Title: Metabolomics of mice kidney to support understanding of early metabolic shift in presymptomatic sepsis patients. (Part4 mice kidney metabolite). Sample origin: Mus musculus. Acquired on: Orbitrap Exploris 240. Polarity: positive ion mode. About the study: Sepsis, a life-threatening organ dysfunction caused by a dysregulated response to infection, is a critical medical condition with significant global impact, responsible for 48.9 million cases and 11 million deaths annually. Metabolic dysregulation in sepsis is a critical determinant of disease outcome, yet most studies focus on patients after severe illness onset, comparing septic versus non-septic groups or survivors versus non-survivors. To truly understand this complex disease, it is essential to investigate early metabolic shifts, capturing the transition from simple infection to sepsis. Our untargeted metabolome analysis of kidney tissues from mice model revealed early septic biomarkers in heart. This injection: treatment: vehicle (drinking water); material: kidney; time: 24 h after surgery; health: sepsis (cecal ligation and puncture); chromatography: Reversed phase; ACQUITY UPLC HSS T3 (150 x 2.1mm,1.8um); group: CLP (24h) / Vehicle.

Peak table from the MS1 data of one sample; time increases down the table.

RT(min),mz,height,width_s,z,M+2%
7.40,222.146,9.5e5,3,-,-
7.40,838.564,8.2e5,5,-,-
7.40,685.860,7.9e5,5,-,-
7.40,829.810,6.8e5,3,-,-
7.40,685.560,6.6e5,4,-,-
7.40,758.404,6.2e5,3,-,-
7.40,201.149,5.9e5,3,-,-
7.40,151.096,4.1e5,4,-,-
7.41,243.088,2.3e6,3,-,-
7.41,265.070,1.5e6,3,-,-
7.41,95.085,9.3e5,3,-,-
7.41,225.043,6.4e5,4,-,-
7.41,685.961,6.2e5,4,-,-
7.41,788.420,4.5e5,6,-,-
7.41,830.060,3.2e5,3,-,-
7.42,856.698,1.3e6,6,2,-
7.42,744.686,1.2e6,3,-,-
7.42,856.572,9.6e5,3,2,-
7.42,903.512,8.1e5,4,-,-
7.42,744.829,7.5e5,5,-,-
7.42,868.966,7.4e5,3,-,-
7.43,663.961,2.4e6,3,-,-
7.43,856.823,1.8e6,5,-,-
7.43,847.817,1.6e6,5,2,-
7.43,856.948,1.6e6,5,-,-
7.43,761.510,1.2e6,3,-,-
7.43,685.659,1.0e6,4,-,-
7.43,685.760,1.0e6,5,-,-
7.43,834.440,7.6e5,3,2,-
7.43,857.324,6.8e5,3,-,-
7.44,875.457,2.7e6,3,-,-
7.44,761.734,2.7e6,5,3,-
7.44,753.839,2.2e6,3,-,-
7.44,350.181,2.2e6,3,-,-
7.44,761.955,2.1e6,5,-,-
7.44,700.567,2.0e6,3,-,-
7.44,848.068,2.0e6,3,-,-
7.44,753.951,1.4e6,4,-,-
7.44,754.062,1.1e6,3,-,-
7.44,875.709,1.0e6,3,-,-
7.44,754.173,1.0e6,3,-,-
7.44,842.445,9.0e5,5,-,-
7.44,847.693,7.9e5,3,-,-
7.44,812.458,6.9e5,3,-,-
7.44,762.179,5.9e5,5,-,-
7.44,760.174,5.5e5,5,-,-
7.45,875.206,2.8e6,3,-,-
7.45,777.962,2.5e6,3,3,-
7.45,700.367,2.4e6,3,-,-
7.45,820.436,2.3e6,3,-,-
7.45,875.081,2.3e6,3,2,-
7.45,910.005,2.1e6,3,-,-
7.45,778.407,2.1e6,3,-,-
7.45,700.466,2.0e6,3,-,-
7.45,762.240,1.6e6,3,-,-
7.45,777.850,1.5e6,3,3,-
7.45,700.668,1.4e6,3,-,-
7.45,372.286,1.3e6,3,-,-
7.45,656.751,1.0e6,3,-,-
7.45,874.956,8.8e5,5,-,-
7.45,636.697,5.5e5,3,-,-
7.45,88.076,4.1e5,181,-,-
7.46,543.295,2.8e6,3,3,-
7.46,820.186,2.4e6,3,2,-
7.46,911.008,2.4e6,3,-,-
7.46,828.422,1.7e6,3,-,-
7.46,819.936,1.4e6,3,-,-
7.46,664.537,1.2e6,5,-,-
7.46,827.922,1.0e6,4,-,-
7.46,888.136,8.1e5,4,-,-
7.46,761.402,7.9e5,5,-,-
7.48,807.445,2.7e6,3,3,-
7.48,457.339,1.7e6,5,-,-
7.48,761.263,1.1e6,3,-,-
7.49,748.018,2.9e6,3,-,-
7.49,623.851,2.8e6,3,-,-
7.49,748.821,2.4e6,3,-,-
7.49,309.227,2.0e6,5,-,-
7.49,935.273,1.2e6,3,-,-
7.49,935.525,1.2e6,3,-,-
7.50,646.027,2.7e6,3,-,-
7.50,71.449,2.5e6,3,-,-
7.50,968.787,1.9e6,3,-,-
7.50,770.435,1.3e6,3,-,-
7.50,203.086,1.3e6,4,-,-
7.50,786.018,1.0e6,4,-,-
7.50,969.289,1.0e6,3,-,-
7.51,945.504,2.4e6,2,-,-
7.51,717.365,2.3e6,2,-,-
7.51,709.131,2.1e6,2,-,-
7.51,717.114,2.0e6,3,-,-
7.51,709.380,2.0e6,3,-,-
7.51,777.259,1.7e6,3,-,-
7.51,777.400,1.6e6,3,-,-
7.51,563.710,1.3e6,3,-,-
7.51,955.817,1.2e6,3,-,-
7.51,797.448,8.0e5,5,-,-
7.52,906.466,2.1e6,3,-,-
7.52,949.002,1.9e6,3,-,-
7.52,777.116,1.8e6,3,-,-
7.52,906.301,1.6e6,3,3,-
7.52,948.753,1.5e6,5,-,-
7.52,776.828,9.7e5,4,-,-
7.52,820.944,5.6e5,5,-,-
7.53,930.981,1.2e6,4,-,-
7.53,155.107,7.0e5,4,-,-
7.54,794.680,9.4e5,3,-,-
7.55,783.839,1.2e6,3,-,-
7.55,784.039,1.1e6,4,-,-
7.55,783.638,1.0e6,3,-,-
7.56,212.165,1.2e6,3,-,-
7.56,872.528,9.3e5,3,-,-
7.58,158.027,1.4e6,3,-,-
7.58,236.072,1.2e6,3,-,-
7.59,823.253,1.3e6,3,-,-
7.59,686.045,1.2e6,3,2,-
7.59,782.411,5.8e5,3,-,-
7.59,109.065,5.4e5,3,-,-
7.59,197.153,5.3e5,5,-,-
7.59,83.085,4.2e5,4,-,-
7.60,287.149,2.7e6,3,-,-
7.60,214.180,1.9e6,3,-,-
7.60,743.625,1.9e6,3,-,-
7.60,619.855,1.6e6,3,-,-
7.60,619.688,1.5e6,3,-,-
7.60,686.212,1.4e6,3,-,-
7.60,743.424,1.4e6,2,-,-
7.60,823.052,1.3e6,3,-,-
7.60,743.826,1.1e6,3,-,-
7.60,159.065,1.0e6,5,-,-
7.60,268.188,9.9e5,3,-,-
7.60,822.858,7.2e5,3,-,-
7.60,823.654,7.2e5,3,-,-
7.60,172.133,3.3e5,12,-,-
7.61,798.867,2.1e6,5,-,-
7.61,878.652,2.0e6,3,-,-
7.61,878.851,1.7e6,2,-,-
7.61,878.752,1.7e6,3,-,-
7.61,798.773,1.6e6,3,-,-
7.61,878.552,1.5e6,3,-,-
7.61,798.684,1.1e6,3,-,-
7.61,878.455,9.5e5,3,2,-
7.61,207.138,7.2e5,3,-,-
7.62,798.958,2.3e6,3,-,-
7.62,203.128,1.4e6,3,-,-
7.62,799.139,1.2e6,3,-,-
7.62,879.156,7.0e5,3,-,-
7.62,225.110,6.2e5,3,-,-
7.62,185.117,4.2e5,6,-,-
7.62,238.179,4.2e5,5,-,-
7.63,669.370,2.2e6,3,-,-
7.63,669.119,1.4e6,3,2,-
7.63,669.871,8.1e5,3,-,-
7.64,527.331,8.1e5,3,-,-
7.64,181.122,8.1e5,3,-,-
7.64,804.216,6.9e5,3,-,-
7.65,592.405,1.7e6,3,-,-
7.65,381.254,1.4e6,3,-,-
7.66,586.183,2.8e6,3,-,-
7.66,824.850,2.6e6,3,-,-
7.66,87.044,2.6e6,3,-,-
7.66,586.327,2.5e6,3,-,-
7.66,692.532,2.4e6,3,-,-
7.66,687.543,2.3e6,3,-,-
7.66,831.038,2.1e6,3,-,-
7.66,75.969,2.1e6,2,-,-
7.66,830.636,2.0e6,3,-,-
7.66,830.836,2.0e6,3,-,-
7.66,824.050,1.9e6,3,1,-
7.66,831.240,1.8e6,2,-,-
7.66,585.754,1.8e6,3,-,-
7.66,692.365,1.7e6,3,3,-
7.66,686.875,1.6e6,3,-,-
7.66,75.987,1.4e6,3,-,-
7.66,205.143,1.3e6,3,-,-
7.66,692.198,1.1e6,3,-,-
7.66,91.163,1.1e6,3,-,-
7.66,586.470,1.0e6,3,-,-
7.66,830.436,8.2e5,4,-,-
7.67,332.161,2.4e6,3,-,-
7.67,257.222,1.3e6,2,-,-
7.67,241.141,8.4e5,3,-,-
7.67,337.116,7.5e5,3,-,-
7.67,315.134,7.1e5,3,-,-
7.67,186.149,6.6e5,4,-,-
7.67,201.149,4.1e5,5,-,-
7.69,708.422,1.5e6,3,-,-
7.69,384.296,1.1e6,4,-,-
7.69,163.075,1.1e6,3,-,-
7.69,821.974,1.1e6,3,2,-
7.69,367.269,9.4e5,4,-,-
7.69,725.739,7.7e5,3,-,-
7.69,144.138,5.8e5,3,-,-
7.69,856.493,4.9e5,3,-,-
7.72,259.238,1.5e6,3,-,-
7.72,217.122,1.5e6,3,-,-
7.73,200.165,4.6e5,3,-,-
7.74,299.062,1.5e6,3,-,-
7.74,378.212,1.3e6,2,-,-
7.74,495.224,1.2e6,3,-,-
